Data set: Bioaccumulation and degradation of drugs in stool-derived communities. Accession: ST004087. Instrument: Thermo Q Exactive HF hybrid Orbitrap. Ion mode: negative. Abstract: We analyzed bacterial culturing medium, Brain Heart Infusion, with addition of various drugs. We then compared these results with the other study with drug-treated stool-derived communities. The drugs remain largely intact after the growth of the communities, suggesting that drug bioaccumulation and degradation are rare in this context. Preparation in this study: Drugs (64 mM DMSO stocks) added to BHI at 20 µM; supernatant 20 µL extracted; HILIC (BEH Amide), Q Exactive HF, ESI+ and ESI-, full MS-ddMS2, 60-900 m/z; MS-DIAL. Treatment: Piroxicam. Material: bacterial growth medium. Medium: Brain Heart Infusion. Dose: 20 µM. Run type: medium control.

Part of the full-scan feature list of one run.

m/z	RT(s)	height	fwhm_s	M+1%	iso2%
231.012	59	8.1e5	6	-	-
98.024	59	7.6e5	4	-	-
144.991	59	5.5e5	36	-	-
265.093	59	3.3e5	4	-	-
472.230	59	6.2e5	5	-	-
223.020	59	3.4e5	9	-	-
287.086	59	3.1e5	6	-	-
260.023	59	2.8e5	3	-	-
236.088	60	4.6e5	4	-	-
341.088	60	4.6e5	6	-	-
313.102	60	3.6e5	4	-	-
345.039	60	3.0e5	4	-	-
235.046	60	6.6e5	4	-	-
185.006	60	2.7e5	5	-	-
116.664	60	1.3e6	4	-	-
165.022	60	5.6e5	15	-	-
345.094	60	5.1e5	5	-	-
410.249	60	5.0e5	7	-	-
446.214	60	4.8e5	4	-	-
271.963	60	3.8e5	6	-	-
350.139	60	3.3e5	2	-	-
412.122	60	3.1e5	2	-	-
216.944	61	1.4e6	6	-	-
409.246	61	1.1e6	17	-	-
347.194	61	5.2e5	5	-	-
257.947	61	4.8e5	6	-	-
209.069	61	4.1e5	7	-	-
449.204	61	3.7e5	4	-	-
390.180	61	3.6e5	3	-	-
130.992	61	1.9e5	11	-	-
194.988	61	1.8e5	11	-	-
189.040	61	2.6e5	4	-	-
343.151	62	1.2e6	9	-	-
135.970	62	6.8e5	20	-	-
128.931	62	8.5e5	8	-	-
273.073	62	4.3e5	6	-	-
227.067	62	3.2e5	6	-	-
291.007	62	2.4e5	5	-	-
276.055	62	2.2e5	3	-	-
271.021	62	1.9e5	10	-	-
274.120	62	4.6e5	5	-	-
305.023	62	2.1e5	5	-	-
399.189	63	8.2e5	3	-	-
152.035	63	5.3e5	7	-	-
365.097	63	3.0e5	5	-	-
227.075	63	2.0e5	5	-	-
388.188	63	2.0e5	4	-	-
137.035	63	1.9e5	8	-	-
232.932	63	1.4e5	5	-	-
501.200	63	5.4e5	3	-	-
466.231	63	2.3e5	4	-	-
453.163	63	2.2e5	2	-	-
231.068	63	2.0e5	2	-	-
425.241	64	1.2e6	9	25	-
212.104	64	7.9e5	7	-	-
215.103	64	5.5e5	10	-	-
397.034	64	3.5e5	3	-	-
473.166	64	3.1e5	4	-	-
187.941	64	2.2e5	18	-	-
229.083	64	1.9e5	13	-	-
320.099	64	1.9e5	6	-	-
535.187	64	1.5e5	5	-	-
244.076	64	1.5e6	7	-	-
226.072	64	1.3e6	6	-	-
181.098	64	7.2e5	5	-	-
470.172	64	5.0e5	5	-	-
117.028	64	2.5e5	4	-	-
369.038	64	1.9e5	5	-	-
438.200	64	1.8e5	3	-	-
355.021	64	1.8e5	5	-	-
165.066	65	5.1e5	4	-	-
325.013	65	4.9e5	5	-	-
315.120	65	3.6e5	4	-	-
566.284	65	2.3e5	4	-	-
243.045	65	1.7e5	4	-	-
214.072	65	1.5e5	8	-	-
504.159	65	1.3e5	4	-	-
349.107	65	1.3e5	5	-	-
64.769	65	1.3e5	5	-	-
226.085	65	5.0e5	5	-	-
293.076	65	2.8e5	5	-	-
193.995	65	2.3e5	7	-	-
261.065	65	2.1e5	5	-	-
153.066	65	2.1e5	5	-	-
161.081	65	1.7e5	12	-	-
519.159	65	7.3e5	4	29	-
142.050	65	2.4e5	4	-	-
126.055	65	1.7e5	11	-	-
205.029	65	1.3e5	8	-	-
271.130	65	1.3e5	8	-	-
279.018	65	1.3e5	9	-	-
111.008	66	1.8e5	3	-	-
225.110	66	1.6e5	4	-	-
89.029	66	1.6e5	4	-	-
230.103	66	1.5e5	7	-	-
401.204	66	1.3e5	4	-	-
487.187	66	1.4e6	4	22	-
202.108	66	7.8e5	6	11	-
179.038	66	3.3e5	11	-	-
475.181	66	2.1e5	5	-	-
